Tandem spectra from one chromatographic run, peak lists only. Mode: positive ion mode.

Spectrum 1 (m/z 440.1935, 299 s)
strong (>30%): 177.0547 145.0290
medium (5-30%): 178.0561 351.0816 308.0713 337.2394 325.1081
weak (<5%): 265.1612 177.0256 149.0559 147.0491 179.0595 422.1641 134.0365 397.2443 233.1258 251.1465 259.1696

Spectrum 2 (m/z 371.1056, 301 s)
strong (>30%): 228.0470
medium (5-30%): 229.0495 216.1934 200.2013 182.0573
weak (<5%): 195.0581 194.0571 151.1121 167.0688 201.0462 94.0848 175.0589 230.0437 277.1101 131.0555 183.0866 352.1812 99.0781

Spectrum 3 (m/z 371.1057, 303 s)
strong (>30%): 228.0470
medium (5-30%): 216.1963 229.0483 200.1985 222.1227 194.0632 182.0636 149.0638 149.1363 270.1119 171.0805 127.0364 254.1970 247.9297 264.1423 151.9731 166.1299 107.0892

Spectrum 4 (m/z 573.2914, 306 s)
strong (>30%): 283.1643
medium (5-30%): 284.1704 170.0823 263.1362 311.1594 239.1408 120.0817 154.0467 172.0913 116.0705
weak (<5%): 198.0783 267.1332 312.1649 211.1419 233.1648 126.0563 195.1463 264.1400

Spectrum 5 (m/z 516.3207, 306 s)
strong (>30%): 259.1791 146.0974
medium (5-30%): 287.1761 112.1099 260.1807 229.1521 110.0744 231.1859 147.1009
weak (<5%): 116.0738 322.2771 231.1422 288.1761 262.1925 177.0522 445.2871 341.1999 121.1021

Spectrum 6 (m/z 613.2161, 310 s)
strong (>30%): 177.0536
medium (5-30%): 178.0559 145.0285 369.1812 437.1688 420.1458 246.1097 341.1847 359.1886
weak (<5%): 120.0820 438.1700 159.0950 191.1094 117.0332 223.1058 110.0707 342.1829 116.0711

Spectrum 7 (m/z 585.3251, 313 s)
strong (>30%): 216.1006 329.1862
medium (5-30%): 357.1719 217.1080 330.1876 116.0706 136.0769 229.1552 358.1886 284.1483
weak (<5%): 297.1751 356.1981 558.0135 223.1528 331.1886 155.1007 362.2469 218.1064

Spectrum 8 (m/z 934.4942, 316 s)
strong (>30%): 263.1396 416.2141 557.3038
medium (5-30%): 532.2899 531.2823 819.4412 704.3676 513.2705 672.3611 264.1383 705.3727 417.2145 379.2975 820.4239 380.3044 410.2376 931.7385 529.2919

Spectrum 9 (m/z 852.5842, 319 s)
strong (>30%): 379.2943 361.2838 380.2971
medium (5-30%): 362.2834 359.2254 229.1529 365.3219
weak (<5%): 246.1475 290.2125 344.2555 116.0748 360.2300 381.2983 363.2914 277.2169 379.2243 159.0909 389.1596

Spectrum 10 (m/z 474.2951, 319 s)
strong (>30%): 218.1535 86.0975 116.0714 246.1493
medium (5-30%): 229.1535 219.1535 193.1229 87.0977 165.0915 293.2027 256.0396 81.0625 125.0530 228.0551 130.0555
weak (<5%): 184.0727 245.1002 175.1472

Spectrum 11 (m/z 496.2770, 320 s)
strong (>30%): 496.2731 399.2220 353.2170 286.1407
medium (5-30%): 138.0517 268.1318 400.2231 271.1782 354.2253 240.1330 468.2840 263.1403 154.0820 287.1417 205.1329 121.1019 267.1535 184.0715

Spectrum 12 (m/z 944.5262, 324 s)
strong (>30%): 441.3720 423.3628 442.3741
medium (5-30%): 141.0180 424.3640 599.3918 203.1804 217.1930 305.0819 189.1644 425.3717 600.3962 159.0296 229.1918 443.3751 247.2051 205.1591 323.0865

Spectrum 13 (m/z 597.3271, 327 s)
strong (>30%): 238.0853 210.0904 256.0948 323.1739
medium (5-30%): 239.0893 351.1679 211.0950 295.1796 324.1696 230.1102 228.1042 369.1732 352.1712 222.1110
weak (<5%): 86.0986 464.2475 101.0701 136.0771

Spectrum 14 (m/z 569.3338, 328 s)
strong (>30%): 200.1069 313.1884
medium (5-30%): 341.1835 136.0783 116.0704 86.0984 159.1113 201.1130 342.1927 314.1995 229.1555
weak (<5%): 151.0710 263.1569 556.2061 200.0614 85.0281 131.1166 453.1877

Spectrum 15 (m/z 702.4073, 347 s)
strong (>30%): 333.1805
medium (5-30%): 474.2523 334.1822 229.1502 287.1737 289.1551 446.2619 215.1395 116.0711 177.0605
weak (<5%): 447.2676 132.0777 184.0705 588.3461 333.1333 338.2335 362.1423 186.0902

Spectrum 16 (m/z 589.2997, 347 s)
strong (>30%): 589.3021 492.2524 446.2379
medium (5-30%): 379.1617 333.1518 561.2992 361.1568 493.2410 380.1655 360.1690 138.0537 243.1487 218.0611 321.1627 494.2541 251.1373 120.0875 227.0914

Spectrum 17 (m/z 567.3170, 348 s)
strong (>30%): 226.0851 198.0894
medium (5-30%): 227.0870 199.0941 116.0695 339.1728 229.1549 151.0770
weak (<5%): 189.1614 353.2009 381.1886 257.1529 105.0656 339.2054 311.1753 159.0923 175.0677 339.1359

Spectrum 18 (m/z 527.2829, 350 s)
strong (>30%): 123.0447 333.2412 147.0439
medium (5-30%): 305.2467 334.2461 189.0587 357.2396 163.0733 333.2022 149.0573 381.2474 399.2530 124.0458 370.2418 165.0888 227.0339 148.0056 123.1203

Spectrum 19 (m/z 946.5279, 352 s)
strong (>30%): 263.1378 577.3007 462.2404 569.3352 716.3994 315.1709 541.3398 412.2249 525.3051 229.1545 428.2540 578.3065 831.4631
medium (5-30%): 717.4031 287.1743 438.2397 570.3380 603.3156

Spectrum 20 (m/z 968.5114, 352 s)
strong (>30%): 968.5075
medium (5-30%): 707.3828 457.2059 335.2585 675.3384 525.3110 561.3479 917.1224 659.4116 592.2925 707.3480 303.0789 708.3790 128.0613 336.1171 452.2475 717.3575 448.2770

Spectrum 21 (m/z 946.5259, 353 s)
strong (>30%): 462.2393 263.1382 577.2981 716.4014 525.3087 412.2208 315.1717 428.2526 229.1539 569.3342 717.4064 541.3406 831.4682 287.1736
medium (5-30%): 456.2498 578.3025 718.3786 497.3111

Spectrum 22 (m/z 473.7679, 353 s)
strong (>30%): 116.0707 315.1704 287.1730 462.2325
medium (5-30%): 316.1761 463.2272 263.1407 412.2280 271.1429 288.1787 410.2425 109.1043 299.1494 279.2297 86.0986 272.1455 105.0773 120.0828

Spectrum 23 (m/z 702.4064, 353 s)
strong (>30%): 333.1795
medium (5-30%): 334.1822 474.2571 587.3511 446.2666 229.1540
weak (<5%): 475.2732 287.1828 116.0714 335.1810 361.1815 315.1705 559.3477 288.1840 212.0741 227.1744 199.1825 230.1662

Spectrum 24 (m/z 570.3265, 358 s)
strong (>30%): 151.0737
medium (5-30%): 191.1055 359.2561 141.0146 175.0694 291.0861 221.1936 205.1199 209.1377 125.0000 167.0900 251.1464 109.0728 242.1303 355.2087 387.1891 172.0692 201.1642

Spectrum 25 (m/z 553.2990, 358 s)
strong (>30%): 151.0755 191.1063
medium (5-30%): 175.0742 217.0859 152.0808 247.0869 203.1765 95.0892 141.0195 442.2764 359.2533 216.0752
weak (<5%): 291.0874 273.0703 361.2735 151.0458 135.0807 257.1915

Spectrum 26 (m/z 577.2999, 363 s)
strong (>30%): 151.0756 191.1048
medium (5-30%): 175.0729 205.1212 217.0842 247.0969 177.0919 192.1105 206.1250 291.0802 136.0764 175.1092 219.1401 401.2737 176.0768 384.2572 152.0806 218.0943

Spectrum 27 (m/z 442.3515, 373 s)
strong (>30%): 85.0285 442.3488
medium (5-30%): 144.1051 109.1032 97.1045 135.1145 107.0881 95.0868 161.1375 246.2360 149.1303 136.1181 179.1783 83.0874 123.1228 194.1061 245.2299 157.0138

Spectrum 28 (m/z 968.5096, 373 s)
strong (>30%): 968.5084
weak (<5%): 924.4940 728.3915 340.1851 456.2504 853.4344 445.2316 215.1387 346.1871 361.1354 394.2450 662.2844 873.4525 428.2891 245.1986 343.1825 606.2804 670.8401

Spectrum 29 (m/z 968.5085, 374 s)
strong (>30%): 968.5084
weak (<5%): 924.4919 946.2431 553.3217 215.1791 966.4921 134.0756 187.0655 261.1267 926.4662 811.1456 937.5137 439.1863 203.1842 374.2417 312.1269 427.3501 826.3727

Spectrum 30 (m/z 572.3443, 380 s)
strong (>30%): 361.2690 313.2736 123.0453 362.2732
medium (5-30%): 379.2827 155.0102 333.2846 380.2821 147.0429 109.1019 203.0663 385.2747 427.2766 239.2346 141.0183 378.1390 335.0695 117.0712

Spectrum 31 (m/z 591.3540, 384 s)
strong (>30%): 335.2112 222.1270 188.1422
medium (5-30%): 363.2084 336.2112 116.0750 364.2075 229.1524 335.1682 250.1249 189.1415 223.1317 132.0792
weak (<5%): 477.2969 191.0976 188.1120 589.3770 192.0882

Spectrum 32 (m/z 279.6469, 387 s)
strong (>30%): 184.0727 104.1085 216.9761
medium (5-30%): 124.9997 112.9916 228.9832 185.0757 130.9989 180.9587 198.9644 149.0117 190.9620 105.0714 210.9734 95.0862 172.9528 86.1010 91.0528

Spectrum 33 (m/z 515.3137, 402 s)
strong (>30%): 459.2438 104.1074
medium (5-30%): 146.9807 460.2491
weak (<5%): 515.3136 105.1118 315.1830 84.0783 458.2711 332.2214 130.0872 335.2033 513.3572 95.0839 256.1786 398.7284 86.0948 477.2887

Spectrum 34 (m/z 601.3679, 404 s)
strong (>30%): 199.0185
medium (5-30%): 601.3635 181.0086 165.0897 217.0321 341.1306 341.3101 423.3257 143.0241 192.1099 124.0823 203.1052 163.9956 137.0955 583.3120 341.2597 85.0330 194.1178

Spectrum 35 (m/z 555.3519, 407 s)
strong (>30%): 123.0444
medium (5-30%): 147.0433 361.3145 379.3243 189.0532 137.0656 175.0734 444.3161 124.0489 245.0420
weak (<5%): 397.3079 133.0655 91.0553 362.3197 225.1587 135.0824 259.1761 217.0452

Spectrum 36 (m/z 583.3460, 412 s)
strong (>30%): 123.0443 389.3073 147.0447
medium (5-30%): 390.3117 361.3112 362.3129 454.3033 413.3060 455.3144 141.0178 148.0492 149.0604 184.0745 109.0991 189.0527 135.0463 163.0734 111.0432

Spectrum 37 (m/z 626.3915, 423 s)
strong (>30%): 623.0320 177.0903
medium (5-30%): 624.0279 191.1060 137.0629 415.3134 448.2901 450.3286 161.0560 172.0627 447.2817 493.2332 172.0457 173.1379 249.0703 328.1589 247.0517 261.0697

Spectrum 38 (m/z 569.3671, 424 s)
strong (>30%): 123.0443 147.0450 375.3239
medium (5-30%): 393.3316 361.2717 376.3200 124.0474 189.0526 219.0668 137.0601 394.3358 161.0596 235.1669 177.0934 399.3253 245.0412 263.0545 141.0202

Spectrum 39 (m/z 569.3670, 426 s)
strong (>30%): 123.0436
medium (5-30%): 375.3254 147.0437 189.0516 393.3291 124.0491 458.3317 137.0594 376.3300 219.0637 161.0597 190.0586 399.3217 377.3211 151.0737
weak (<5%): 263.0519 165.0881 123.0136

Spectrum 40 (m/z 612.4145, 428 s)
strong (>30%): 137.0607 177.0919
medium (5-30%): 161.0604 193.1229 163.0750 191.1022 233.0766 138.0667 162.0604 153.0530 320.2637 403.3081 151.0741 277.0704 178.0916 417.3306 401.3395 219.1374

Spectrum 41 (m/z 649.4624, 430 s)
strong (>30%): 649.4665
medium (5-30%): 337.2268 133.1005 515.2704 335.2166 227.1127 371.3007 142.9456 279.2472 495.2291 297.2235 279.2158 186.1169 130.0569 292.1205 159.0762 603.3809 95.0887

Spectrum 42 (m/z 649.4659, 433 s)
strong (>30%): 470.3300 649.4641 469.3275 646.3647
medium (5-30%): 471.3365 647.3710 645.3629 647.4512 337.2324 159.0932 646.4565 120.0793 136.0756 151.0735 335.2155 457.3694 472.3472 184.0728

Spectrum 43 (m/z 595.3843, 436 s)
strong (>30%): 137.0604 177.0897
medium (5-30%): 233.0838 313.1556 163.0762 191.1072 123.0432 147.0415 138.0637 401.3438 319.2235 278.0779 203.0645 141.0215 279.2305 149.0653 277.0755 161.0547

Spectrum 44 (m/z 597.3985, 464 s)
strong (>30%): 419.3507 123.0447 420.3555
medium (5-30%): 147.0439 403.3527 203.0755 347.2362 421.3600 319.2724 497.3552 201.0980 449.3153 97.1038 161.0593 191.1377 235.1540 484.3506 144.0893

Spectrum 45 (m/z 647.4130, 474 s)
strong (>30%): 471.3783
medium (5-30%): 472.3793 647.4144 199.0214 165.0919 335.2589 645.4288 166.0939 323.1893
weak (<5%): 469.3704 181.0049 247.1168 126.1049 473.3199 189.0083 167.0752 256.0631 293.2088

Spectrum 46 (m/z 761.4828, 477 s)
strong (>30%): 761.4838
medium (5-30%): 184.0702 664.4265 743.4629
weak (<5%): 665.4459 126.0651 162.9136 447.1675

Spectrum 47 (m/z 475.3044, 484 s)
strong (>30%): 177.0539 145.0269
medium (5-30%): 117.0357 177.0247 82.0760 178.0528 363.1740 197.1077 90.0402 251.0483 171.0788 203.1844 164.0318 119.0418

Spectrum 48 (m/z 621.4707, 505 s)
strong (>30%): 621.4725 540.0061 337.2335 558.0188 477.9882
medium (5-30%): 338.2373 415.9721 393.9695 475.9938 331.9565 413.9760 455.9977 289.9379 307.2242 457.9842 329.9637 353.9562
weak (<5%): 307.9660

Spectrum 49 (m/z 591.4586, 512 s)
strong (>30%): 591.4597 293.2070
medium (5-30%): 321.2415 322.2417
weak (<5%): 294.2084 184.0762 104.1104 177.1219 423.1365 120.0055 141.0609 136.1054 95.0824 372.1698 324.2454 157.1037 212.0611 293.1063

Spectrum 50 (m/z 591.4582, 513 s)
strong (>30%): 591.4590 293.2059
medium (5-30%): 321.2380 322.2434 294.2090
weak (<5%): 533.2466 321.1803 184.0691 460.1716 187.1302 251.0342 283.2638 482.2399 323.2404 387.1431 192.0987 237.0619 238.1523

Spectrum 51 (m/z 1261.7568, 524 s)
strong (>30%): 366.1386
medium (5-30%): 204.0856 367.1444
weak (<5%): 186.0756 368.1419 572.5201 528.1930

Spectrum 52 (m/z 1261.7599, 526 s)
strong (>30%): 366.1382
medium (5-30%): 204.0861 367.1429
weak (<5%): 186.0748 572.5259 368.1434

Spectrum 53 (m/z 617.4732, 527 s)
strong (>30%): 617.4695
medium (5-30%): 321.2397 615.4575 540.0002 161.1343 319.2244 558.0103 614.4333 195.0060 123.1245 318.2323 413.9803 297.1776 393.2738 239.1891 185.1327 191.1389 351.1935

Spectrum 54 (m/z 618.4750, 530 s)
strong (>30%): 319.2198 540.0041 393.9705 477.9907 455.9941 558.0074 320.2228 615.4492
medium (5-30%): 413.9922 322.2466 413.9627 351.9665 145.1057 161.1343 353.9282 193.1156 395.9574 618.4802

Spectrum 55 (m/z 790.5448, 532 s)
strong (>30%): 184.0717
medium (5-30%): 649.5079 650.5131 107.0893 745.4595 265.2531 192.1000 284.1704 185.0798 217.0404 233.9793 606.5357 657.4307 86.1007 249.1709 499.3240

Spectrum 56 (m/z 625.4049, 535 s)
strong (>30%): 622.0274
medium (5-30%): 623.0366 540.0051 558.0188 475.9966 455.9879 478.0043 217.0259 331.9508
weak (<5%): 270.9398 622.9595 415.9627 394.9730 559.0120 149.1242 331.9280 477.0195 139.1179

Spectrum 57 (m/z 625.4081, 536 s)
strong (>30%): 622.0302
medium (5-30%): 623.0362 540.0050 477.9825 393.9742 351.9572 449.3791 455.9890 413.9628
weak (<5%): 475.9940 272.9374 558.0203 187.1387 223.1889 413.9259 291.8353 268.8253 192.1717

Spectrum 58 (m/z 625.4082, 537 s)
strong (>30%): 622.0313 623.0358
medium (5-30%): 540.0106 621.9681 475.9962 558.0136 334.9305 456.0150 477.9920 478.9956
weak (<5%): 449.3719 540.9961 331.9471 234.1425 393.9805 267.9447 289.9533 227.9677

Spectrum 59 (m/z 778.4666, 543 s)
strong (>30%): 184.0745 275.0673 165.0910
medium (5-30%): 350.1092 276.0681 185.0753 179.0484 116.0737 89.0544 125.0019 172.0625 205.1269 247.0732 246.0619 275.0343 229.0695 694.3722
weak (<5%): 619.4836

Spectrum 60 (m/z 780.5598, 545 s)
strong (>30%): 184.0706
medium (5-30%): 185.0719 275.0684 350.1031 165.0850 276.0828 137.1081 295.1689 87.0979 186.0750 208.0600 278.0730 184.0007
weak (<5%): 117.0903 334.0854 191.0328 129.9965 226.0740

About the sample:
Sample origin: Mus musculus
MS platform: maXis
Preparation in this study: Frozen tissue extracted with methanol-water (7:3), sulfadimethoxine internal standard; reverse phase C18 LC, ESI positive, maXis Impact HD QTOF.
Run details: material: caecum; background: antibiotic treated (ampicillin, vancomycin, neomycin, metronidazole); extract: methanol-water (7:3); health: healthy; treatment: gavage of Glycocholic acid; method: C18 reverse phase, ESI positive, maXis Impact HD
Study: Antibiotic Mice All Tissue
Keywords: Antibiotics, Bile Acids, Mice tissue
Repository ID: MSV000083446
